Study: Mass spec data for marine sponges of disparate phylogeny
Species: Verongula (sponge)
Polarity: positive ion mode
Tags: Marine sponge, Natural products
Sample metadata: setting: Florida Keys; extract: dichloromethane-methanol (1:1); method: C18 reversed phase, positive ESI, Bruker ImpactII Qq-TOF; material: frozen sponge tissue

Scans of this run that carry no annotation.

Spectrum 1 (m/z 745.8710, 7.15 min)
Ion m/z|rel. int.
745.8728|100
743.8752|66
422.9380|19
406.9797|18
325.9403|23
323.9420|59
321.9438|23
294.8788|22
278.8843|46
276.8860|19

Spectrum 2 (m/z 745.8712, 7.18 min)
Ion m/z|rel. int.
745.8730|100
743.8751|63
422.9389|18
406.9795|17
325.9403|21
323.9420|60
321.9444|23
294.8790|19
278.8840|47
276.8862|20

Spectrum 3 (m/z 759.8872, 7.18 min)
Ion m/z|rel. int.
759.8888|100
757.8908|67
464.0011|19
422.9381|23
339.9557|29
337.9578|80
335.9599|35
280.8823|16
278.8842|43
276.8861|22

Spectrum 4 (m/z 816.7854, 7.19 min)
Ion m/z|rel. int.
437.8994|7
422.8898|4
421.8866|38
420.8919|12
419.8884|100
418.8940|5
417.8904|41
296.8777|4
294.8796|5

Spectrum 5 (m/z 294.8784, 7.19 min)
Ion m/z|rel. int.
294.8794|12
293.2972|4
293.2345|13
292.8810|8
172.9413|3
170.9448|4
142.9491|4
111.0744|5
110.0715|100
98.0717|7

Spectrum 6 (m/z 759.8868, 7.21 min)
Ion m/z|rel. int.
759.8882|100
757.8906|65
464.0005|20
422.9380|21
339.9557|29
337.9578|77
335.9601|33
280.8821|15
278.8843|40
276.8859|19

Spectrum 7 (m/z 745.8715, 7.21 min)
Ion m/z|rel. int.
745.8728|100
743.8747|66
422.9375|19
325.9401|24
323.9417|67
321.9439|28
294.8795|25
280.8823|18
278.8844|50
276.8862|23

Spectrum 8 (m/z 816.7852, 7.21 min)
Ion m/z|rel. int.
437.8978|8
422.8883|4
422.1380|3
421.8858|39
420.8913|12
419.8877|100
418.8937|6
417.8900|43
296.8776|4
294.8791|5

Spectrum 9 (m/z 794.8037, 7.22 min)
Ion m/z|rel. int.
399.9045|40
397.9064|100
395.9087|40
365.8804|28
321.8723|15
319.8745|37
317.8764|16
296.8772|22
294.8793|60
292.8815|27

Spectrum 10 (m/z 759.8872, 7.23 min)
Ion m/z|rel. int.
759.8878|100
757.8898|64
464.0006|21
422.9376|21
339.9554|31
337.9574|81
335.9599|35
280.8813|14
278.8838|47
276.8860|19

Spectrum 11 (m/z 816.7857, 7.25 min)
Ion m/z|rel. int.
437.8986|7
435.8992|3
422.8869|4
422.1371|6
421.8860|41
420.8907|12
419.8873|100
418.8944|6
417.8896|42
294.8783|5

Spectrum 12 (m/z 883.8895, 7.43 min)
Ion m/z|rel. int.
883.8901|23
881.8925|16
544.9982|5
519.0192|3
461.9603|4
153.0772|7
127.0979|5
111.0744|7
110.0715|100
109.0638|6

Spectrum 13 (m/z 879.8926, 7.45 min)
Ion m/z|rel. int.
879.8943|8
544.9974|4
542.9992|4
153.0770|7
127.0977|5
111.0742|4
110.0713|100
109.0637|5

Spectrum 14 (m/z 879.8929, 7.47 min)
Ion m/z|rel. int.
879.8944|8
544.9976|4
542.9984|4
461.9597|3
153.0771|6
127.0977|5
111.0744|4
110.0714|100
109.0637|6

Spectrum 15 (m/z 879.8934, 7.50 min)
Ion m/z|rel. int.
879.8929|8
544.9970|4
542.9991|4
461.9603|3
153.0770|7
127.0980|5
111.0742|4
110.0713|100
109.0639|5

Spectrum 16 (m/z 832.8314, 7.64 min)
Ion m/z|rel. int.
538.9597|17
349.8683|10
347.8684|24
345.8707|12
321.8891|10
296.8767|35
295.8803|10
294.8785|100
292.8803|41
173.0554|36

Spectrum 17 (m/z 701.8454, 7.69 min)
Ion m/z|rel. int.
701.8467|100
699.8492|64
378.9477|6
376.9501|3
352.9693|6
318.9141|4
280.8831|11
278.8840|28
276.8861|13
226.9886|3

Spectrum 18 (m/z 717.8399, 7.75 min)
Ion m/z|rel. int.
717.8405|100
715.8423|62
380.9454|7
378.9470|19
376.9498|8
352.9684|7
296.8765|21
294.8783|53
292.8814|21
278.8839|10

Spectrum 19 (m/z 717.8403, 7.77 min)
Ion m/z|rel. int.
717.8405|100
715.8433|67
380.9453|8
378.9478|18
376.9504|8
352.9689|10
296.8771|27
294.8786|64
292.8813|30
278.8831|9

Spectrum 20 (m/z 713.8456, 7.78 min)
Ion m/z|rel. int.
713.8471|80
378.9473|25
376.9496|28
352.9689|14
350.9702|17
296.8774|10
294.8787|88
292.8806|100
278.8839|19
276.8858|16

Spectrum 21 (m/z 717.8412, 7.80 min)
Ion m/z|rel. int.
717.8414|100
715.8443|66
380.9467|7
378.9482|16
376.9495|7
352.9682|10
296.8768|26
294.8789|61
292.8806|28
278.8844|11

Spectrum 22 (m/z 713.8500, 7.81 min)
Ion m/z|rel. int.
713.8506|82
378.9480|31
376.9497|32
366.9841|17
352.9695|16
294.8789|98
292.8807|100
278.8839|18
276.8860|18
72.0811|22

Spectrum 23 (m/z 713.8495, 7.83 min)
Ion m/z|rel. int.
713.8505|82
378.9468|28
376.9501|30
366.9853|16
352.9688|17
294.8788|92
292.8808|100
278.8843|16
276.8864|21
72.0813|16

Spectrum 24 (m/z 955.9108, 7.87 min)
Ion m/z|rel. int.
955.9095|20
953.9105|13
937.8981|5
206.1110|9
205.1080|91
203.0924|12
111.0751|7
110.0713|100
109.0634|5

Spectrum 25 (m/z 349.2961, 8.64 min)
Ion m/z|rel. int.
349.2968|68
292.8995|88
290.9015|63
277.8763|84
275.8777|47
213.9808|45
211.9832|100
196.9608|13
118.0409|12
110.0713|78

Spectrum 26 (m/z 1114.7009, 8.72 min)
Ion m/z|rel. int.
802.8206|16
445.9167|20
440.9309|40
438.9326|90
436.9345|43
418.9059|23
319.8751|14
296.8771|40
294.8788|100
292.8810|46

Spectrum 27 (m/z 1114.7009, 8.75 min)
Ion m/z|rel. int.
802.8208|18
445.9167|21
440.9302|41
438.9320|94
436.9343|45
418.9059|27
319.8741|16
296.8768|43
294.8784|100
292.8805|47

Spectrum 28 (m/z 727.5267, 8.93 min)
Ion m/z|rel. int.
348.3009|6
336.2995|4
315.3275|3
314.3239|21
313.3213|100
297.2988|5
296.2951|21
292.8804|3

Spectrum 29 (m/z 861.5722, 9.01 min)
Ion m/z|rel. int.
484.3304|5
483.3284|28
482.3247|100
464.3150|4
184.0730|43
104.1073|31

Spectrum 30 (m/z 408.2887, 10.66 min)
Ion m/z|rel. int.
297.2984|15
296.2951|100
159.0767|5
85.0294|8
